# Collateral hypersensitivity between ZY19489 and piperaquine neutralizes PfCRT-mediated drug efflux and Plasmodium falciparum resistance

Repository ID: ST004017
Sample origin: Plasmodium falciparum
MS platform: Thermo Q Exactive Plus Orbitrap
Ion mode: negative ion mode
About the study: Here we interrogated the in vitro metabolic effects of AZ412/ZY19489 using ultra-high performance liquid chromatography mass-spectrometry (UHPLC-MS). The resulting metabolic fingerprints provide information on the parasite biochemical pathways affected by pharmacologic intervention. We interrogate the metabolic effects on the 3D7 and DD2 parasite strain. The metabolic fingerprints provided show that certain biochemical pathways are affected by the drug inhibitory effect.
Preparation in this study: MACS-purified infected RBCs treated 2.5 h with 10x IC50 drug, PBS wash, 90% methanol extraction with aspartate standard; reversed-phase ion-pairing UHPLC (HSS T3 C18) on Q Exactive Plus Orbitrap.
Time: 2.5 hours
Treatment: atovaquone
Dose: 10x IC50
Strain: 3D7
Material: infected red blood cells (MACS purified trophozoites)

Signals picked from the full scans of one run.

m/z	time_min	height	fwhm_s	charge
385.188	15.07	7.8e4	7	-
495.082	15.07	7.6e4	7	-
151.041	15.07	5.8e4	7	-
123.625	15.07	5.7e4	7	-
333.112	15.08	2.6e5	6	1
194.031	15.08	1.3e5	50	-
221.024	15.08	9.5e4	37	-
284.115	15.09	5.9e4	6	-
207.030	15.10	2.3e5	5	1
209.010	15.11	2.6e5	5	1
129.056	15.12	2.0e5	22	1
306.046	15.12	6.8e4	30	-
286.240	15.13	5.2e5	8	1
289.167	15.13	1.6e5	55	-
333.193	15.15	8.4e4	10	-
200.987	15.15	6.3e4	5	-
247.117	15.16	5.5e5	9	1
264.132	15.16	4.4e5	10	1
202.114	15.16	4.4e5	10	1
320.063	15.16	4.3e5	6	1
246.121	15.16	2.8e5	10	1
316.125	15.16	1.9e5	7	-
317.121	15.16	1.9e5	7	-
271.121	15.16	1.6e5	8	-
357.050	15.16	1.2e5	7	-
287.130	15.16	1.1e5	7	-
327.200	15.17	5.5e5	5	1
241.107	15.17	2.7e5	8	1
286.133	15.17	7.3e4	8	-
217.126	15.17	7.2e4	9	-
326.203	15.18	1.4e5	5	1
358.225	15.18	8.3e4	11	-
221.121	15.18	6.7e4	8	-
185.100	15.18	6.3e4	9	-
315.128	15.18	6.3e4	8	-
388.272	15.19	2.4e5	10	1
263.112	15.19	8.0e4	13	-
245.121	15.19	6.9e4	11	-
263.135	15.19	6.0e4	9	-
392.267	15.19	5.8e4	11	-
167.072	15.19	5.7e4	14	-
260.100	15.19	5.5e4	9	-
179.035	15.21	4.1e5	5	1
159.118	15.22	1.1e5	5	-
261.097	15.22	1.0e5	8	-
224.130	15.22	8.3e4	26	-
159.107	15.23	1.5e5	8	-
203.093	15.23	6.2e4	20	-
345.277	15.24	2.1e5	8	1
264.138	15.24	1.1e5	23	-
214.146	15.25	9.5e4	27	-
258.135	15.25	7.9e4	26	-
186.078	15.25	7.6e4	11	-
169.062	15.25	6.2e4	8	-
198.114	15.26	1.6e5	35	-
242.141	15.26	1.0e5	33	-
143.108	15.27	2.6e5	20	1
286.167	15.27	1.1e5	20	-
231.088	15.27	1.0e5	6	-
401.340	15.27	8.9e4	15	-
284.224	15.27	7.6e4	12	-
226.146	15.28	5.2e5	243	-
181.015	15.29	1.1e5	5	-
480.089	15.29	9.0e4	7	-
163.062	15.29	5.9e4	6	-
367.139	15.29	5.8e4	6	-
455.230	15.30	1.3e5	6	1
337.148	15.30	8.3e4	6	-
242.213	15.30	7.4e4	14	-
273.135	15.30	6.7e4	25	-
481.086	15.31	3.7e5	6	1
385.188	15.31	3.5e5	6	1
123.625	15.31	3.0e5	6	-
323.132	15.31	2.4e5	7	1
344.137	15.31	2.2e5	6	1
439.160	15.31	1.2e5	6	-
360.131	15.31	1.1e5	7	1
171.013	15.31	8.7e4	5	-
603.264	15.31	8.1e4	5	1
453.215	15.31	6.8e4	5	-
793.225	15.31	6.4e4	5	1
123.016	15.31	5.6e4	6	-
495.082	15.32	1.2e5	9	-
374.256	15.32	9.0e4	8	-
225.005	15.32	6.8e4	7	-
232.105	15.32	6.8e4	8	-
313.184	15.32	6.2e4	5	-
401.183	15.32	6.8e4	7	-
189.095	15.33	2.3e5	8	-
258.102	15.33	1.2e5	7	-
227.091	15.33	9.1e4	8	-
471.225	15.33	8.7e4	5	1
305.198	15.33	8.2e4	7	-
188.098	15.33	5.7e4	8	-
251.112	15.34	3.6e5	10	1
442.210	15.34	2.9e5	5	1
250.116	15.34	2.0e5	10	-
259.098	15.34	1.5e5	7	-
215.093	15.34	1.1e5	7	-
235.097	15.34	5.5e4	6	-
304.554	15.35	9.6e4	8	-
226.070	15.35	6.2e4	7	-
186.114	15.36	2.2e5	13	1
243.172	15.36	7.7e4	21	-
204.125	15.36	7.6e4	19	-
174.961	15.36	6.5e4	8	-
197.082	15.36	5.8e4	15	-
159.107	15.36	5.5e4	7	-
143.072	15.37	4.1e5	93	-
279.107	15.37	1.9e5	7	-
261.135	15.37	1.2e5	7	-
278.111	15.37	1.1e5	5	-
225.114	15.38	4.4e5	7	1
213.114	15.38	7.2e4	14	-
193.015	15.39	8.4e4	5	-
302.162	15.39	6.4e4	39	-
170.119	15.42	3.6e5	55	-
233.104	15.42	2.3e5	14	-
188.093	15.42	1.6e5	7	-
155.002	15.42	1.1e5	76	-
657.944	15.42	1.0e5	6	-
290.198	15.42	6.9e4	13	-
359.126	15.42	6.7e4	5	-
503.961	15.43	9.4e4	6	-
168.104	15.45	1.8e5	8	1
465.984	15.46	2.9e5	6	1
150.024	15.46	8.1e4	21	-
189.077	15.47	1.6e5	7	-
399.324	15.47	1.1e5	8	1
243.124	15.47	9.8e4	18	-
579.029	15.49	2.2e5	6	1
153.016	15.49	1.1e5	18	-
276.108	15.49	1.0e5	5	-
281.123	15.49	9.5e4	6	-
627.125	15.49	8.4e4	7	1
179.015	15.49	7.6e4	19	-
328.251	15.49	7.4e4	9	-
127.002	15.49	6.9e4	68	-
217.004	15.50	3.5e5	75	-
457.246	15.50	1.5e5	8	-
227.130	15.50	1.1e5	5	-
443.230	15.50	1.0e5	8	1
142.088	15.50	1.0e5	6	-
152.020	15.50	8.3e4	13	-
202.109	15.50	7.8e4	8	-
274.167	15.51	4.8e5	29	1
481.086	15.51	2.9e5	7	1
323.132	15.51	1.9e5	8	1
344.136	15.51	1.2e5	9	1
439.160	15.51	1.0e5	8	1
360.131	15.51	8.1e4	8	-
374.927	15.51	7.3e4	7	-
385.188	15.52	1.5e5	9	1
409.560	15.52	1.2e5	5	2
337.148	15.52	7.2e4	8	-
603.263	15.53	1.9e5	7	1
543.967	15.53	1.7e5	6	1
495.082	15.53	1.2e5	8	1
697.950	15.53	1.2e5	6	1
480.089	15.53	7.2e4	6	-
442.019	15.53	6.2e4	5	-
463.189	15.53	5.7e4	9	-
506.974	15.55	1.3e5	6	1
595.278	15.55	1.2e5	6	1
305.161	15.56	1.0e5	8	1
297.145	15.56	6.3e4	5	-
395.153	15.56	5.8e4	8	1
388.946	15.57	3.0e5	6	1
658.928	15.57	1.6e5	6	-
534.199	15.57	7.6e4	6	1
523.170	15.57	5.5e4	6	1
411.146	15.58	9.6e4	10	1
787.946	15.58	9.0e4	5	1
571.081	15.58	7.3e4	5	1
410.150	15.58	6.9e4	11	1
362.921	15.59	1.1e5	6	-
638.033	15.59	8.6e4	6	-
508.978	15.59	6.1e4	7	-
402.996	15.59	6.0e4	6	-
748.923	15.60	3.4e5	5	1
552.895	15.60	3.0e5	5	1
462.900	15.60	1.7e5	8	1
504.945	15.60	1.3e5	7	-
706.878	15.60	1.2e5	5	-
290.949	15.60	8.2e4	5	-
387.168	15.60	7.7e4	8	1
616.882	15.60	6.7e4	6	-
300.219	15.61	8.8e4	8	1
448.903	15.61	8.2e4	7	-
273.099	15.62	1.5e5	6	1
286.167	15.66	1.4e5	14	-
771.950	15.67	4.1e5	7	1
303.193	15.67	2.7e5	11	1
400.946	15.67	2.4e5	6	1
505.967	15.69	1.2e5	5	-
506.005	15.69	1.1e5	9	-
306.193	15.69	7.0e4	15	-
371.539	15.70	6.2e4	8	2
350.181	15.70	5.9e4	6	1
784.153	15.71	6.7e4	7	1
603.958	15.72	4.0e5	6	1
524.963	15.72	2.1e5	5	1
506.982	15.72	9.2e4	4	-
621.931	15.72	8.1e4	7	1
513.975	15.72	5.9e4	7	1
620.428	15.73	1.8e5	5	1
703.937	15.73	1.5e5	9	1
366.929	15.73	1.5e5	8	-
778.462	15.73	7.9e4	5	-
284.146	15.73	7.0e4	12	-
525.464	15.73	6.0e4	4	2
612.946	15.73	5.5e4	5	-
646.884	15.73	5.5e4	5	2
734.866	15.75	3.5e5	7	1
480.984	15.76	5.1e5	7	1
282.149	15.76	2.2e5	11	1
489.996	15.78	5.4e5	6	1
357.277	15.79	7.3e4	12	1
313.131	15.83	4.0e5	8	1
373.152	15.84	4.4e5	7	1
359.136	15.84	7.8e4	7	1
411.397	15.86	7.9e4	10	1
300.255	15.87	1.6e5	10	1
392.265	15.96	1.4e5	8	1
391.269	15.96	7.4e4	8	1
275.070	15.97	2.3e5	6	1
415.356	15.99	1.6e5	19	1
301.251	16.02	1.3e5	11	1
361.272	16.02	7.5e4	10	1
652.214	16.03	1.0e5	7	1
256.229	16.07	2.4e5	8	1
333.113	16.12	2.4e5	7	1
411.146	16.12	1.7e5	8	1
410.150	16.12	1.3e5	8	1
495.082	16.12	7.0e4	7	1
323.132	16.13	1.0e5	7	1
481.086	16.13	8.3e4	7	-
371.061	16.14	2.5e5	6	1
272.115	16.14	7.6e4	6	1
348.150	16.17	1.3e5	13	1
272.151	16.26	7.2e4	10	1
270.208	16.27	1.5e5	9	1
385.309	16.27	1.1e5	10	1
399.324	16.31	1.8e5	14	1
594.007	16.32	1.1e5	7	1
254.214	16.32	1.0e5	7	1
356.209	16.32	9.2e4	11	1
260.188	16.32	8.6e4	24	-
268.229	16.32	8.1e4	9	1
262.039	16.33	4.8e5	39	-
263.035	16.33	3.1e5	33	-
261.043	16.33	2.9e5	41	-
475.356	16.35	8.8e4	6	1
382.225	16.35	8.1e4	6	1
332.993	16.35	6.2e4	7	1
293.081	16.36	2.7e5	5	1
364.215	16.36	1.8e5	7	1
350.199	16.36	1.0e5	5	1
292.139	16.37	8.2e4	7	1
535.086	16.39	1.1e5	7	2
298.240	16.39	7.3e4	9	1
284.224	16.42	7.4e4	12	1
397.309	16.43	1.2e5	9	1
263.112	16.43	6.9e4	7	1
415.320	16.44	6.9e4	14	1
299.235	16.46	6.1e4	10	1
250.182	16.50	7.5e4	9	1
388.272	16.51	1.4e5	10	1
317.121	16.53	1.1e5	9	1
357.050	16.53	1.0e5	8	1
341.196	16.53	9.0e4	6	1
432.262	16.53	7.7e4	6	1
273.114	16.54	4.2e5	9	1
264.132	16.54	3.0e5	10	1
327.200	16.54	2.2e5	6	1
296.188	16.54	1.8e5	14	1
316.125	16.54	1.1e5	9	1
272.118	16.55	3.1e5	9	1
271.121	16.55	7.8e4	9	-
287.130	16.55	7.1e4	10	-
517.424	16.56	1.5e5	7	1
339.146	16.59	9.8e4	7	1
256.157	16.59	8.8e4	14	1
261.135	16.59	8.5e4	8	1
391.269	16.61	6.7e4	9	1
392.265	16.62	1.4e5	10	1
335.218	16.64	5.7e4	20	1
355.141	16.66	1.0e5	12	1
300.219	16.67	8.8e4	10	1
406.283	16.69	2.6e5	10	1
360.183	16.71	1.3e5	9	1
359.187	16.71	9.0e4	9	1
282.149	16.72	2.5e5	9	1
359.126	16.72	1.6e5	7	1
292.178	16.72	7.3e4	10	1
272.168	16.72	6.8e4	12	-
264.245	16.73	6.4e4	12	1
268.229	16.77	1.8e5	9	1
401.340	16.77	7.0e4	12	1
357.314	16.78	4.4e5	24	1
393.291	16.78	6.1e4	20	1
287.199	16.80	3.3e5	11	1
273.183	16.81	7.4e4	12	1
263.154	16.81	6.9e4	10	1
259.167	16.83	2.3e5	12	1
279.107	16.83	8.0e4	7	1
634.323	16.86	5.0e5	9	1
263.035	16.86	2.7e5	29	-
339.146	16.88	8.4e4	7	1
306.155	16.90	5.8e4	7	1
459.310	16.92	6.6e4	8	1
317.159	16.93	4.1e5	8	1
294.133	16.93	1.3e5	8	1
425.268	16.93	5.7e4	6	1
413.340	17.00	7.0e4	14	1
355.262	17.03	1.7e5	10	1
326.199	17.03	1.7e5	9	1
302.198	17.03	1.4e5	20	1
307.042	17.03	8.6e4	73	-
345.277	17.04	8.9e4	17	1
285.256	17.04	8.0e4	14	1
254.141	17.07	1.7e5	8	1
268.120	17.07	7.0e4	9	1
306.046	17.09	1.5e5	74	-
258.136	17.09	9.0e4	10	1
355.141	17.12	1.4e5	9	1
401.340	17.14	7.8e4	13	1
305.050	17.15	1.1e5	73	-
392.265	17.18	1.8e5	7	1
391.269	17.19	8.8e4	7	1
404.288	17.21	8.3e4	7	-
250.182	17.21	6.7e4	8	1
314.271	17.21	5.7e4	8	1
339.146	17.21	5.7e4	14	1
382.259	17.25	6.6e4	9	1
459.382	17.25	6.4e4	6	1
303.193	17.26	1.1e5	12	1
529.424	17.27	9.1e4	7	1
892.409	17.28	1.7e5	7	1
445.701	17.28	1.1e5	8	2
660.247	17.28	9.9e4	8	1
334.148	17.28	8.7e4	11	-
317.246	17.29	3.3e5	7	1
310.240	17.30	1.9e5	8	1
333.151	17.30	9.8e4	10	-
290.140	17.30	7.0e4	13	-
289.144	17.30	5.9e4	12	-
252.198	17.30	5.7e4	9	1
264.138	17.31	2.2e5	8	1
351.267	17.31	1.0e5	10	1
324.256	17.31	8.6e4	7	1
388.272	17.31	6.2e4	9	-
342.230	17.32	1.5e5	11	1
261.135	17.33	9.9e4	8	1
429.371	17.34	1.3e5	12	1
499.414	17.35	1.1e5	9	1
331.266	17.37	6.7e4	13	1
332.263	17.38	2.8e5	14	1
376.270	17.38	1.9e5	12	1
375.274	17.38	9.5e4	12	1
352.248	17.38	6.4e4	13	1
366.233	17.38	6.2e4	13	1
256.120	17.39	6.1e4	9	1
284.224	17.41	4.9e5	9	1
358.908	17.47	7.1e4	85	-
483.419	17.47	6.9e4	7	1
258.172	17.49	1.8e5	10	1
334.186	17.49	1.3e5	7	1
331.262	17.49	7.2e4	9	-
333.190	17.49	6.1e4	7	-
397.309	17.50	1.6e5	17	-
271.240	17.50	8.7e4	9	1
258.136	17.51	2.8e5	7	1
364.161	17.51	5.9e4	7	-
278.177	17.53	3.1e5	13	-
385.309	17.54	2.0e5	9	1
375.280	17.54	1.6e5	8	1
339.303	17.54	1.2e5	10	1
359.257	17.57	2.5e5	15	1
529.015	17.57	1.9e5	6	1
288.147	17.57	7.3e4	7	1
332.209	17.58	8.5e4	7	1
379.298	17.58	8.5e4	7	1
250.182	17.59	2.8e5	8	1
289.128	17.59	1.1e5	6	1
270.136	17.61	1.1e5	15	1
339.146	17.61	6.7e4	7	1
293.141	17.62	1.2e5	7	1
255.173	17.62	5.9e4	18	-
338.199	17.63	1.7e5	7	1
441.299	17.63	1.3e5	7	1
334.150	17.63	7.1e4	7	-
425.304	17.64	6.8e4	6	1
425.268	17.65	2.5e5	5	1
294.134	17.65	2.1e5	7	1
410.077	17.65	1.1e5	7	1
346.147	17.65	8.0e4	7	-
316.162	17.65	7.5e4	7	-
345.151	17.65	5.9e4	6	-
459.308	17.66	6.8e4	7	1
